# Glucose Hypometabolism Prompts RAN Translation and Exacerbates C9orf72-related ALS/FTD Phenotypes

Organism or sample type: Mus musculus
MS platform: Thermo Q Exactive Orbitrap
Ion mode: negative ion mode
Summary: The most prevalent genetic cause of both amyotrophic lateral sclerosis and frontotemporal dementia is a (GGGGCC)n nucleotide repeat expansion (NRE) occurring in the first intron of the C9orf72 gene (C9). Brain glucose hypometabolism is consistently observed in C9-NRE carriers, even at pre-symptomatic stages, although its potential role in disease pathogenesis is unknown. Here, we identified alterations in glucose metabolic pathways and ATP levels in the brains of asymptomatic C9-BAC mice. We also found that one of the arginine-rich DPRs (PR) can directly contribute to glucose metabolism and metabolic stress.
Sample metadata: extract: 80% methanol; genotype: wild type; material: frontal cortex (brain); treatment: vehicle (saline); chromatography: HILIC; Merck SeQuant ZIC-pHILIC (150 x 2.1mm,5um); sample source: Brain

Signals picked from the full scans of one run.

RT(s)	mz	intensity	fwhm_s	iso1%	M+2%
283	197.852	3.0e4	65	-	-
283	119.030	2.7e4	23	-	-
283	149.944	2.2e4	91	-	-
285	170.833	2.3e5	84	5	51
285	168.836	1.6e5	51	-	-
285	133.992	3.3e4	13	-	-
285	112.989	3.1e4	9	-	-
285	128.030	2.5e4	33	-	-
286	232.961	6.7e4	15	-	-
286	174.829	4.9e4	47	-	-
287	295.068	1.1e5	16	13	-
289	192.066	1.2e5	17	11	-
289	203.092	6.4e4	16	-	-
289	147.946	4.3e4	93	-	-
289	205.071	3.7e4	17	-	-
291	315.106	4.4e4	12	-	-
291	277.110	3.6e4	13	-	-
292	147.066	5.1e4	15	-	-
292	83.050	2.3e4	13	-	-
294	246.098	3.0e4	18	-	-
295	220.065	4.4e4	16	-	-
296	159.102	4.0e4	19	-	-
299	141.011	2.3e4	17	-	-
302	142.957	7.1e4	13	-	-
302	125.900	5.4e4	67	-	-
302	119.039	3.7e4	67	-	-
302	328.984	2.4e4	18	-	-
303	141.023	2.8e4	52	-	-
303	144.954	2.6e4	9	-	-
303	466.050	2.4e4	10	-	-
303	345.015	2.3e4	13	-	-
303	119.000	2.2e4	66	-	-
304	436.127	2.3e4	7	-	-
304	105.017	2.2e4	13	-	-
304	388.073	2.1e4	13	-	-
305	161.045	1.0e5	37	-	-
305	248.096	3.4e4	10	-	-
305	126.056	3.3e4	111	-	-
305	364.106	2.6e4	10	-	-
305	119.031	2.5e4	13	-	-
307	205.035	6.6e4	22	-	-
307	157.062	2.3e4	108	-	-
307	283.028	2.2e4	30	-	-
307	127.997	2.2e4	23	-	-
308	188.093	9.9e4	11	-	-
308	116.972	8.9e4	145	-	-
308	326.261	6.8e4	6	-	-
308	127.004	6.0e4	257	-	-
308	201.124	5.3e4	11	-	-
308	139.007	4.6e4	29	-	-
308	237.091	4.3e4	16	-	-
308	816.254	3.5e4	19	-	-
308	128.030	3.3e4	20	-	-
308	127.076	2.3e4	94	-	-
308	201.077	2.1e4	42	-	-
309	124.004	9.1e4	120	-	-
309	157.050	8.7e4	183	-	-
309	148.043	2.6e4	13	-	-
310	105.019	9.7e4	147	-	-
310	615.189	5.2e4	11	-	-
310	125.900	4.5e4	12	-	-
310	408.100	4.1e4	22	-	-
310	366.014	3.8e4	18	-	-
310	71.014	3.3e4	95	-	-
311	364.066	7.1e4	22	-	-
311	350.071	6.3e4	14	-	-
311	380.082	5.7e4	15	-	-
311	231.044	4.6e4	13	-	-
311	455.189	3.0e4	7	-	-
313	326.126	3.3e5	13	-	-
313	326.136	1.7e5	15	-	-
313	430.095	1.5e5	27	-	-
313	123.902	1.4e5	145	-	-
313	325.959	1.3e5	5	-	-
313	288.072	1.2e5	14	-	-
313	134.051	1.1e5	17	-	-
313	636.163	1.1e5	20	-	-
313	134.089	8.3e4	13	-	-
313	173.045	7.4e4	23	-	-
313	266.101	7.1e4	12	-	-
313	134.054	6.6e4	18	-	-
313	149.027	6.4e4	10	-	-
313	424.089	5.6e4	23	-	-
313	332.061	4.4e4	14	-	-
313	639.160	3.9e4	16	-	-
313	266.203	3.7e4	11	-	-
314	808.268	2.8e5	17	37	-
314	370.074	1.1e5	19	-	-
314	352.105	9.1e4	25	-	-
314	559.181	6.6e4	16	-	-
314	271.105	4.6e4	31	-	-
314	188.002	4.5e4	5	-	-
314	185.056	4.0e4	20	-	-
314	158.910	4.0e4	8	-	-
314	577.149	2.1e4	18	-	-
315	312.095	3.3e5	15	16	-
315	408.113	3.0e5	24	19	-
315	267.086	2.1e5	15	-	-
315	81.529	2.0e5	17	-	-
315	126.936	1.1e5	10	-	-
315	170.997	9.4e4	32	-	-
315	445.147	7.8e4	12	-	-
315	807.271	7.3e4	17	-	-
315	309.095	6.4e4	15	-	-
315	125.900	6.4e4	5	-	-
315	356.121	6.1e4	17	-	-
315	436.194	6.0e4	22	-	-
315	498.141	4.1e4	11	-	-
315	324.048	3.5e4	15	-	-
315	88.988	2.8e4	16	-	-
316	107.036	1.2e5	17	-	-
316	555.167	9.3e4	12	-	-
316	128.933	8.0e4	11	-	-
316	231.134	5.6e4	18	-	-
316	328.063	4.8e4	17	-	-
316	395.132	4.8e4	11	-	-
316	313.090	3.9e4	12	-	-
316	292.085	3.8e4	13	-	-
316	150.056	3.3e4	8	-	-
316	201.113	3.0e4	8	-	-
317	239.140	5.6e4	37	-	-
317	118.969	3.5e4	33	-	-
317	388.073	3.1e4	18	-	-
317	175.044	2.9e4	20	-	-
317	131.017	2.9e4	11	-	-
317	326.922	2.0e4	13	-	-
319	156.991	3.1e5	307	-	-
319	638.161	1.4e5	19	-	-
319	326.270	1.1e5	5	-	-
319	143.021	4.9e4	86	-	-
319	384.152	4.6e4	10	-	-
319	136.047	3.5e4	12	-	-
319	466.101	3.4e4	23	-	-
319	623.174	3.3e4	13	-	-
319	266.205	2.4e4	7	-	-
320	237.124	1.0e5	36	-	-
320	326.044	4.0e4	13	-	-
320	364.106	3.2e4	6	-	-
320	197.056	2.7e4	14	-	-
320	195.029	2.5e4	12	-	-
321	135.971	3.1e5	252	-	-
321	391.141	8.4e4	11	-	-
321	122.022	3.2e4	24	-	-
321	137.967	2.3e4	113	-	-
321	160.077	2.2e4	62	-	-
322	392.138	3.4e5	10	19	-
322	719.163	5.1e4	25	-	-
322	238.108	3.8e4	35	-	-
322	219.175	3.0e4	24	-	-
322	141.055	2.2e4	164	-	-
322	236.060	2.2e4	14	-	-
322	171.028	2.1e4	17	-	-
323	305.023	7.3e4	37	-	-
323	490.117	5.0e4	30	-	-
323	294.993	3.6e4	22	-	-
323	119.030	3.3e4	44	-	-
323	504.220	3.0e4	18	-	-
323	446.069	2.9e4	11	-	-
323	262.955	2.7e4	29	-	-
323	170.082	2.4e4	90	-	-
325	223.020	2.4e5	34	7	-
325	246.981	7.6e4	34	-	-
325	215.993	6.0e4	21	-	-
325	401.144	5.2e4	11	-	-
325	83.025	5.1e4	256	-	-
325	263.012	4.8e4	54	-	-
325	232.028	4.2e4	9	-	-
325	143.991	2.7e4	31	-	-
325	238.994	2.6e4	23	-	-
325	141.011	2.6e4	7	-	-
325	158.126	2.4e4	31	-	-
325	273.091	2.3e4	13	-	-
325	530.043	2.1e4	16	-	-
326	299.006	7.3e4	33	-	-
326	172.021	5.5e4	11	-	-
326	392.088	4.6e4	10	-	-
326	158.989	2.7e4	20	-	-
326	227.140	2.2e4	16	-	-
327	170.024	1.6e5	14	-	-
327	128.040	2.9e4	65	-	-
328	124.991	2.4e5	10	-	-
328	197.042	2.1e5	15	-	-
328	448.040	4.4e4	15	-	-
328	229.038	2.7e4	9	-	-
328	189.034	2.2e4	10	-	-
328	260.045	2.2e4	5	-	-
329	111.056	5.7e4	14	-	-
329	100.985	3.3e4	43	-	-
329	466.051	2.7e4	14	-	-
331	218.049	4.3e4	11	-	-
331	168.836	3.2e4	13	-	-
332	170.833	4.3e4	14	-	-
332	345.015	3.0e4	24	-	-
332	172.830	2.5e4	13	-	-
333	119.030	3.5e4	6	-	-
333	128.030	2.8e4	8	-	-
333	381.008	2.3e4	31	-	-
333	212.075	2.2e4	62	-	-
336	127.997	2.1e4	32	-	-
337	181.009	9.0e4	31	-	-
